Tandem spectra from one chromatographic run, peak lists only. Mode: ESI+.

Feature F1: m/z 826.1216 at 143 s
30-100%: 622.032 / 188.072. 5-30%: 205.095 / 623.040 / 189.077 / 138.052 / 204.090. 0-5%: 168.062 / 621.913 / 623.002 / 146.057 / 366.145 / 624.048 / 187.083.

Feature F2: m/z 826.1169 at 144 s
30-100%: 622.027 / 188.070. 5-30%: 205.099 / 621.976 / 623.033 / 204.085 / 126.055 / 146.059 / 189.074. 0-5%: 168.072 / 97.027 / 132.080 / 514.205 / 138.055.

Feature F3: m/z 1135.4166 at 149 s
30-100%: 292.102 / 274.093 / 366.140 / 657.239. 5-30%: 204.088 / 367.150 / 658.222 / 294.104 / 1077.413 / 396.138 / 820.280 / 293.093 / 168.069 / 659.238.

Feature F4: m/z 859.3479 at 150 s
30-100%: 204.087 / 366.139 / 704.345 / 163.060 / 528.195. 5-30%: 274.095 / 325.111 / 173.090 / 705.354 / 205.088 / 532.266 / 292.098 / 168.068 / 690.245.

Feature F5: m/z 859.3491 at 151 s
30-100%: 204.087 / 163.061 / 704.348 / 366.140. 5-30%: 173.092 / 528.193 / 325.115 / 705.347 / 145.049 / 532.258 / 274.139 / 205.092 / 186.073 / 431.211.

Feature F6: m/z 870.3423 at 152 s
30-100%: 163.060 / 204.089 / 366.141 / 173.094 / 704.347. 5-30%: 528.197 / 145.052 / 205.089 / 325.114 / 726.317 / 274.138 / 705.374 / 852.292 / 690.234.

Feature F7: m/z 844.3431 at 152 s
30-100%: 204.087 / 704.348 / 366.136 / 163.061. 5-30%: 705.344 / 295.104 / 205.089 / 274.143 / 367.135 / 173.086 / 325.116 / 528.185 / 145.056 / 115.038.

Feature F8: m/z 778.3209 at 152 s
30-100%: 204.088. 5-30%: 163.059 / 173.091 / 704.351 / 366.137 / 532.259 / 168.064 / 186.071 / 274.141 / 205.088 / 501.265 / 145.050 / 454.214 / 85.030.

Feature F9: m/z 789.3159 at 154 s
30-100%: 204.087 / 163.061 / 173.093 / 347.096. 5-30%: 168.067 / 366.134 / 704.354 / 274.145 / 726.316 / 727.327 / 138.054 / 205.089 / 145.050 / 348.098.

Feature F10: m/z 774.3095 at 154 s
30-100%: 204.088 / 173.092 / 704.341. 5-30%: 163.063 / 366.138 / 532.260 / 186.076 / 528.193 / 168.062 / 145.048 / 126.057 / 274.141 / 85.029 / 501.273.

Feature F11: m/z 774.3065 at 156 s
30-100%: 204.087 / 704.343 / 163.059. 5-30%: 501.264 / 366.141 / 173.089 / 168.062 / 532.265 / 126.054 / 138.056 / 274.143 / 133.053 / 727.328 / 228.130.

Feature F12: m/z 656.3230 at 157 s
30-100%: 187.144 / 215.139. 5-30%: 332.216 / 188.149 / 229.154 / 269.155 / 225.097 / 186.082 / 216.142 / 313.174 / 333.225 / 163.059. 0-5%: 145.049 / 257.154.

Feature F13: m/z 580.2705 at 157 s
30-100%: 213.123. 5-30%: 240.095 / 214.124 / 101.070 / 238.110 / 124.044 / 209.095 / 368.158. 0-5%: 165.057 / 222.085 / 181.105 / 387.145 / 351.130 / 116.080.

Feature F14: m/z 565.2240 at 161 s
30-100%: 134.097 / 197.128. 5-30%: 223.109 / 385.158 / 367.150 / 349.141 / 195.113 / 135.100 / 242.117 / 265.115 / 198.128 / 224.111 / 403.173. 0-5%: 283.126.

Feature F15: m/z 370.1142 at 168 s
30-100%: 162.054. 5-30%: 136.075 / 163.058 / 110.071 / 130.048 / 116.068 / 134.060. 0-5%: 84.046 / 175.119 / 146.057 / 86.098 / 137.076 / 175.060 / 196.063.

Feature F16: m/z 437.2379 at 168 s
30-100%: 437.239 / 266.152. 5-30%: 350.204 / 349.221 / 179.112 / 222.161 / 395.235 / 161.107 / 306.215 / 224.181 / 120.081 / 128.107 / 184.095 / 225.123.

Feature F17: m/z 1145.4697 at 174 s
30-100%: 497.261 / 821.381. 5-30%: 659.316 / 498.261 / 233.148 / 1145.471 / 822.370 / 983.402 / 281.096 / 984.415 / 499.214 / 479.251 / 265.121 / 499.268.

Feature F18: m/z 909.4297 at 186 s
30-100%: 553.263. 5-30%: 554.268 / 204.091 / 909.441 / 243.119 / 301.841 / 190.102 / 481.131 / 525.241 / 529.209 / 526.325 / 290.123 / 107.053 / 169.057.

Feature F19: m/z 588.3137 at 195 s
30-100%: 310.176 / 213.124 / 279.143 / 195.112. 5-30%: 268.083 / 166.063 / 311.182 / 227.107 / 192.064 / 167.063 / 214.129 / 110.072 / 199.075 / 312.186.

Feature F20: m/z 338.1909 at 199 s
30-100%: 207.065. 5-30%: 177.054 / 175.040 / 208.068 / 145.029. 0-5%: 147.044 / 178.088 / 131.129 / 176.044.

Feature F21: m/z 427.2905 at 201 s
30-100%: 184.074. 5-30%: 215.137 / 104.108 / 125.001 / 86.098 / 187.041. 0-5%: 185.166 / 245.141 / 147.047 / 189.113 / 216.143.

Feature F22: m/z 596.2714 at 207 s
30-100%: 177.055 / 156.076 / 265.154 / 110.071. 5-30%: 167.071 / 439.109 / 213.125 / 266.160 / 387.146 / 162.059 / 541.126 / 447.107 / 410.093 / 233.076.

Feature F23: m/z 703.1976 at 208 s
30-100%: 190.050 / 162.055 / 208.061. 5-30%: 177.055 / 334.102 / 192.065 / 213.125 / 116.070 / 298.068 / 202.115 / 493.283 / 352.093 / 284.088 / 207.061.

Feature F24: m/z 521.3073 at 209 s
30-100%: 185.128 / 157.133 / 169.133 / 177.053 / 197.129. 5-30%: 185.097 / 157.096 / 360.198 / 213.125 / 473.278 / 251.137 / 272.165 / 176.121 / 284.162.

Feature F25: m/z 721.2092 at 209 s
30-100%: 208.059 / 162.056 / 190.049. 5-30%: 334.095 / 213.124 / 163.057 / 270.080 / 493.271 / 352.109 / 316.087 / 207.064 / 191.053 / 209.062 / 478.145.

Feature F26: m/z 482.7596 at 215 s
30-100%: 187.144 / 215.138 / 177.054 / 308.196 / 209.081. 5-30%: 322.212 / 425.213 / 220.097 / 175.118 / 86.097 / 181.086 / 216.140 / 149.058 / 300.121.

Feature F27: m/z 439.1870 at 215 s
30-100%: 323.091 / 184.074 / 201.055 / 291.067 / 265.084. 5-30%: 147.045 / 296.102 / 256.059 / 177.056 / 220.145 / 237.090 / 263.076 / 136.074 / 145.028.

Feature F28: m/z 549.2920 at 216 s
30-100%: 223.144 / 251.138. 5-30%: 120.080 / 263.137 / 116.072 / 213.124 / 146.084 / 259.166 / 155.083 / 224.150 / 310.189 / 145.031 / 264.145 / 371.208.

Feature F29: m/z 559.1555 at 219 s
30-100%: 162.055 / 190.050. 5-30%: 163.058 / 208.060 / 191.053. 0-5%: 116.071 / 249.124 / 177.056 / 174.056 / 270.071 / 269.147.

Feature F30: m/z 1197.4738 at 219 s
30-100%: 639.320 / 640.324 / 621.315. 5-30%: 585.304 / 263.136 / 641.333 / 208.066 / 622.326 / 316.091 / 352.101 / 600.270 / 621.262 / 204.084 / 480.150.

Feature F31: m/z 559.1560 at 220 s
30-100%: 162.055 / 190.048. 5-30%: 208.062 / 177.057 / 163.060 / 269.145 / 221.129 / 146.059. 0-5%: 251.138 / 148.046 / 191.057 / 116.066 / 86.096 / 197.128.

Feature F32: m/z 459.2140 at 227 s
30-100%: 177.055. 5-30%: 145.028 / 178.059 / 149.062. 0-5%: 265.149 / 117.036 / 229.120 / 163.074.

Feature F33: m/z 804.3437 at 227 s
30-100%: 804.344. 5-30%: 207.068 / 263.143 / 787.357 / 786.318 / 215.136 / 162.054 / 323.114 / 208.063 / 190.055 / 127.038 / 352.100 / 258.158 / 769.321.

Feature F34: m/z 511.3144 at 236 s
30-100%: 213.122 / 228.050 / 230.045. 5-30%: 147.044 / 214.125 / 229.050 / 177.055 / 204.109 / 184.074 / 207.060 / 211.116 / 223.146 / 258.041 / 174.093.

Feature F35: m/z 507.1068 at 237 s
30-100%: 228.048. 5-30%: 256.046 / 331.073 / 177.057 / 215.143 / 120.082 / 149.058 / 243.143 / 116.072 / 229.056 / 251.142 / 416.271 / 214.167 / 207.064.

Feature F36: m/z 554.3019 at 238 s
30-100%: 151.087 / 264.168 / 311.173 / 264.121. 5-30%: 292.168 / 263.140 / 120.081 / 359.198 / 230.114 / 221.129 / 281.157 / 439.235 / 230.138 / 328.154.

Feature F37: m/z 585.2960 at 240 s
30-100%: 166.050. 5-30%: 295.167 / 138.054 / 585.295 / 122.060 / 181.097 / 167.054 / 120.080 / 541.273 / 323.164. 0-5%: 116.071 / 251.142 / 126.055 / 296.170.

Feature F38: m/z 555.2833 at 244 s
30-100%: 136.040. 5-30%: 265.154 / 511.250 / 137.044 / 221.129 / 555.284 / 512.256. 0-5%: 266.157 / 266.194 / 215.140 / 197.124 / 233.168 / 263.135 / 120.081.

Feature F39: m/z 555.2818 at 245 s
30-100%: 136.039. 5-30%: 265.155 / 221.127 / 137.042 / 555.282 / 511.255 / 146.060 / 266.155. 0-5%: 512.252 / 177.059 / 157.076 / 266.187 / 310.233.

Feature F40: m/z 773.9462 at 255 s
30-100%: 480.278. 5-30%: 481.283 / 498.290 / 462.265 / 482.280 / 516.295 / 499.292 / 126.021 / 463.271 / 177.053 / 208.058. 0-5%: 207.067 / 464.258 / 450.245.

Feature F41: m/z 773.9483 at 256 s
30-100%: 480.277 / 462.264 / 498.291. 5-30%: 481.282 / 482.272 / 177.056 / 463.273 / 499.280 / 263.137 / 259.152 / 163.033 / 480.205 / 516.303 / 207.051.

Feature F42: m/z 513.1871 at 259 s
30-100%: 177.056. 5-30%: 145.029 / 178.060 / 126.021 / 462.261 / 227.145 / 337.253 / 209.132. 0-5%: 159.117 / 144.082 / 146.033.

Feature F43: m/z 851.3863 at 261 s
30-100%: 177.054 / 265.153 / 411.189 / 441.201. 5-30%: 235.144 / 412.190 / 266.157 / 442.204 / 178.059 / 291.135 / 147.046 / 236.143. 0-5%: 443.209 / 292.135.

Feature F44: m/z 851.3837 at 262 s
30-100%: 177.054 / 265.154 / 441.202 / 411.192. 5-30%: 235.148 / 291.133 / 442.199 / 266.161 / 178.056 / 147.043 / 463.185 / 412.192 / 190.057 / 216.105.

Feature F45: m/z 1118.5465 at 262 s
30-100%: 441.202. 5-30%: 442.201 / 265.155 / 177.056 / 443.203 / 334.095 / 207.067. 0-5%: 300.098 / 208.062 / 316.087 / 498.291 / 250.072 / 352.108 / 175.051.

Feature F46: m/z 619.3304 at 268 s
30-100%: 540.009 / 250.106 / 558.018 / 363.194. 5-30%: 477.988 / 455.990 / 391.191 / 393.970 / 475.995 / 413.979 / 415.974 / 364.198 / 251.110 / 313.182.

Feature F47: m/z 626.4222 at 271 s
30-100%: 623.032 / 626.426 / 624.038. 5-30%: 177.054 / 191.067 / 181.048 / 175.037 / 608.428 / 185.133 / 298.215 / 207.063 / 209.079 / 215.139 / 227.177.

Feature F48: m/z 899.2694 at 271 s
30-100%: 207.066 / 208.063 / 177.056. 5-30%: 174.052 / 192.064 / 300.089 / 340.092 / 175.036 / 336.109 / 318.096 / 333.092 / 146.062 / 291.125 / 547.253.

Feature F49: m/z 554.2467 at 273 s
30-100%: 554.247. 5-30%: 536.231 / 177.054 / 184.072 / 295.179 / 296.187 / 116.073 / 259.176 / 551.318 / 298.186 / 207.062 / 277.161 / 552.325 / 395.265.

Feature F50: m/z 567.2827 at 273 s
30-100%: 261.124 / 197.107 / 259.109. 5-30%: 192.066 / 310.188 / 262.126 / 260.114 / 120.079 / 162.052 / 259.147 / 177.126 / 338.189 / 165.070 / 177.050.

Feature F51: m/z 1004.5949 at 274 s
30-100%: 489.307 / 374.246 / 229.156. 5-30%: 490.311 / 261.157 / 177.057 / 375.245 / 207.065 / 462.275 / 491.313 / 480.274 / 116.069 / 481.282 / 463.270.

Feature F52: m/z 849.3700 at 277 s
30-100%: 177.054 / 439.183 / 323.091 / 147.044 / 585.222 / 615.234. 5-30%: 440.189 / 411.191 / 587.239 / 586.224 / 616.239 / 178.058 / 324.097 / 148.047.

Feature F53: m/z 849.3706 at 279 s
30-100%: 439.185 / 177.054 / 585.225 / 413.277 / 323.092 / 147.044. 5-30%: 615.237 / 440.191 / 411.194 / 616.236 / 282.181 / 586.230 / 326.235 / 218.118.

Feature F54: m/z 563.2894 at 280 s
30-100%: 177.054 / 225.161 / 145.026 / 253.155. 5-30%: 116.070 / 263.141 / 178.059 / 181.133 / 273.158 / 120.082 / 209.130 / 466.201 / 226.166 / 319.131.

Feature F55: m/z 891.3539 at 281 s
30-100%: 177.055 / 291.133. 5-30%: 415.136 / 178.060 / 181.050 / 292.136 / 167.071 / 207.064 / 565.217 / 580.186 / 579.178 / 387.146 / 873.354 / 609.207.

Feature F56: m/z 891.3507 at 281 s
30-100%: 177.054 / 291.134. 5-30%: 579.192 / 181.050 / 178.059 / 439.186 / 387.152 / 167.071 / 565.215 / 403.135 / 382.142 / 415.139 / 609.196 / 381.135.

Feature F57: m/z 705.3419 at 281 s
30-100%: 208.060 / 190.050. 5-30%: 162.056 / 209.063 / 462.263 / 480.268 / 177.054 / 191.049 / 197.080 / 263.140 / 207.064. 0-5%: 215.139 / 120.081 / 337.248.

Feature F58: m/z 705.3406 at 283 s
30-100%: 208.061 / 190.049 / 162.056. 5-30%: 126.022 / 177.055 / 462.267 / 337.258 / 331.085 / 207.065 / 355.256 / 209.062 / 263.143 / 149.100 / 210.074.

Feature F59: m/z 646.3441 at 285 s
30-100%: 498.262 / 177.054 / 468.250 / 234.110 / 147.042 / 322.211. 5-30%: 243.135 / 499.268 / 469.251 / 305.184 / 480.242 / 356.220 / 191.065 / 312.188.

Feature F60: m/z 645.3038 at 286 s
30-100%: 177.055 / 234.113 / 468.252 / 498.262 / 322.210 / 147.043 / 191.070 / 480.248. 5-30%: 499.263 / 204.101 / 305.189 / 167.072 / 181.049 / 235.111.

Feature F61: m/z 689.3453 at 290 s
30-100%: 192.064 / 174.054 / 126.021 / 146.062. 5-30%: 337.250 / 480.273 / 184.074 / 193.068 / 382.232 / 207.063 / 464.265 / 463.274 / 356.266 / 263.141.

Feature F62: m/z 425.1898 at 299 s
30-100%: 177.053 / 147.044. 5-30%: 422.160 / 145.027 / 325.101 / 178.054 / 351.087 / 308.070 / 116.073 / 184.007 / 164.111 / 422.109 / 148.049 / 119.050.

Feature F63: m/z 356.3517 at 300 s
30-100%: 356.355 / 200.202 / 184.207. 5-30%: 95.086 / 198.183 / 129.072 / 144.098 / 255.132 / 145.066 / 147.045 / 192.109 / 138.067 / 191.143 / 200.084.

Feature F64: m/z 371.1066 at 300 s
30-100%: 228.048. 5-30%: 229.053 / 182.060 / 216.196 / 217.200. 0-5%: 194.055 / 176.110 / 183.067 / 267.949 / 279.208 / 175.043 / 116.074 / 124.066 / 184.051.

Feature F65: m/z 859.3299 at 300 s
30-100%: 177.055 / 291.132. 5-30%: 175.042 / 207.067 / 178.054 / 229.161 / 665.280 / 130.067 / 190.049 / 442.246 / 413.119 / 209.082 / 577.176 / 475.136.

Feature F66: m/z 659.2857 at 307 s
30-100%: 177.054. 5-30%: 165.095 / 291.136 / 439.187 / 145.032 / 207.066 / 178.063 / 656.343 / 428.382 / 401.245 / 341.114 / 325.139 / 93.068 / 229.155.

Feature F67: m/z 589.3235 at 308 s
30-100%: 220.096. 5-30%: 267.170 / 116.071 / 218.153 / 221.096 / 325.107 / 229.151 / 219.161 / 222.055 / 416.329 / 176.108 / 177.055 / 109.099 / 333.177.

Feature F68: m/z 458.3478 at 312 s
30-100%: 458.349 / 85.029 / 120.081 / 109.100. 5-30%: 144.101 / 91.055 / 257.135 / 121.101 / 173.120 / 107.085 / 95.086 / 135.117 / 116.074 / 261.218.

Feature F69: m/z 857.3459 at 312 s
30-100%: 177.056. 5-30%: 681.300 / 291.131 / 395.289 / 263.133 / 190.053 / 207.067 / 379.286 / 664.285 / 682.301 / 178.057 / 550.184 / 314.104 / 208.066.

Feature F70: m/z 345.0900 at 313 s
30-100%: 228.048 / 182.062. 5-30%: 229.051 / 165.089 / 194.056 / 173.044 / 195.060 / 199.051 / 137.059 / 95.088 / 228.012 / 167.068 / 115.054 / 145.103.

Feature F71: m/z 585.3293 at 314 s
30-100%: 216.104 / 329.186. 5-30%: 116.072 / 357.186 / 217.106 / 330.195 / 284.160 / 358.194 / 177.057 / 229.156. 0-5%: 218.129 / 244.094 / 329.115 / 110.068.

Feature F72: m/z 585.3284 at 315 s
30-100%: 216.100 / 329.182. 5-30%: 357.183 / 157.103 / 177.055 / 217.104 / 116.069 / 121.066 / 275.139 / 184.072 / 86.099 / 284.164 / 302.161 / 135.114.

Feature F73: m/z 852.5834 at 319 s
30-100%: 379.295 / 361.285. 5-30%: 380.300 / 362.289 / 344.263 / 365.320 / 381.304. 0-5%: 359.232 / 229.154 / 177.053.

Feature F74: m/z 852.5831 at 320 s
30-100%: 379.297 / 361.285. 5-30%: 380.308 / 177.054 / 344.254 / 246.146 / 365.313 / 147.040 / 184.075 / 359.248 / 359.322 / 229.164 / 251.153 / 177.029.

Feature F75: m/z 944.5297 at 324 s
30-100%: 441.370 / 423.362 / 442.373. 5-30%: 424.363 / 147.066 / 141.018 / 599.392 / 203.178 / 189.163 / 217.196 / 305.087 / 405.357 / 191.180 / 383.334.

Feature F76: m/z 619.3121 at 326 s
30-100%: 540.008 / 619.311 / 477.989 / 177.054 / 455.987. 5-30%: 558.019 / 476.000 / 476.260 / 331.953 / 393.977 / 269.934 / 413.982 / 363.174 / 523.260.

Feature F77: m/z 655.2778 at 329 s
30-100%: 655.274. 5-30%: 138.055 / 296.166 / 135.113 / 479.263 / 311.170 / 229.164 / 462.255 / 197.071 / 377.197 / 310.109 / 159.076 / 113.058 / 392.244.

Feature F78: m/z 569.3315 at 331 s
30-100%: 200.109 / 313.194. 5-30%: 175.085 / 116.069 / 163.086 / 213.128 / 229.158 / 190.047 / 269.207 / 184.075 / 109.062 / 108.087 / 117.068 / 201.102.

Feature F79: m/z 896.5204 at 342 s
30-100%: 510.258 / 409.257. 5-30%: 511.257 / 291.197 / 526.221 / 231.061 / 244.129 / 410.249 / 113.096 / 310.149 / 512.273 / 219.030 / 438.324 / 513.258.

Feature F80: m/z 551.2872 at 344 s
30-100%: 151.075 / 175.075 / 191.107. 5-30%: 217.084 / 247.096 / 291.087 / 177.091 / 205.125 / 152.079 / 440.256 / 193.160 / 165.091 / 176.078 / 216.075.

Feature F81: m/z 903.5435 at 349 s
30-100%: 589.296 / 590.304. 5-30%: 591.313. 0-5%: 592.309 / 417.339.

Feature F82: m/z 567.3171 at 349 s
30-100%: 226.085 / 198.092. 5-30%: 227.088 / 116.070 / 339.171 / 151.073 / 167.068. 0-5%: 311.180 / 229.157 / 91.051 / 225.105 / 149.057 / 191.172 / 199.094.

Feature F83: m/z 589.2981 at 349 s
30-100%: 589.294 / 379.157. 5-30%: 446.242 / 492.246 / 417.332 / 493.239 / 187.149 / 123.116 / 447.255 / 234.122 / 266.075 / 380.178 / 141.019 / 361.155.

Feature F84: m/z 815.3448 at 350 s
30-100%: 463.281 / 639.314. 5-30%: 464.288 / 640.323 / 110.068 / 192.110 / 151.078 / 423.299 / 641.314 / 701.261 / 261.151 / 301.221 / 337.226 / 435.199.

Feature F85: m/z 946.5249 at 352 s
30-100%: 263.138 / 462.239 / 577.301 / 831.462 / 412.223 / 569.327 / 229.154 / 716.403 / 525.307 / 428.253 / 315.167 / 541.337 / 578.302 / 463.242.

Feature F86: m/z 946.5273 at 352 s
30-100%: 263.140 / 462.238 / 577.302 / 229.156 / 716.400 / 315.168 / 569.331 / 525.307 / 412.220 / 717.402 / 428.252 / 603.321. 5-30%: 287.175 / 578.304.

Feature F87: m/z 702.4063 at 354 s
30-100%: 333.180. 5-30%: 334.183 / 474.259 / 229.154 / 287.175 / 446.262. 0-5%: 587.350 / 335.190 / 475.263 / 116.070 / 361.175.

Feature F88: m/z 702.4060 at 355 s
30-100%: 333.181. 5-30%: 334.185 / 287.172 / 474.258. 0-5%: 229.159 / 315.171 / 446.265 / 335.193.

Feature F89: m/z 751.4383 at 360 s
30-100%: 437.195. 5-30%: 438.197 / 177.054. 0-5%: 439.200 / 441.243 / 208.068 / 151.070 / 210.122 / 197.129.

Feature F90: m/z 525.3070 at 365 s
30-100%: 184.076. 5-30%: 269.166 / 185.080 / 297.160 / 116.068. 0-5%: 270.175 / 186.080.

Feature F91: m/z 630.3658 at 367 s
30-100%: 374.221 / 261.136 / 227.155 / 402.221. 5-30%: 375.230 / 403.222 / 116.073 / 515.308 / 262.141 / 453.346 / 141.013 / 260.199 / 169.079 / 130.062.

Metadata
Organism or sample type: Mus musculus
MS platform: maXis
Preparation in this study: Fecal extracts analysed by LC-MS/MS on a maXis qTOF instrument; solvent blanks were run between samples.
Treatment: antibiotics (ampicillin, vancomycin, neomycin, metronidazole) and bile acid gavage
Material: feces
Time: 48 hours
Method: maXis qTOF, LC-MS/MS
Data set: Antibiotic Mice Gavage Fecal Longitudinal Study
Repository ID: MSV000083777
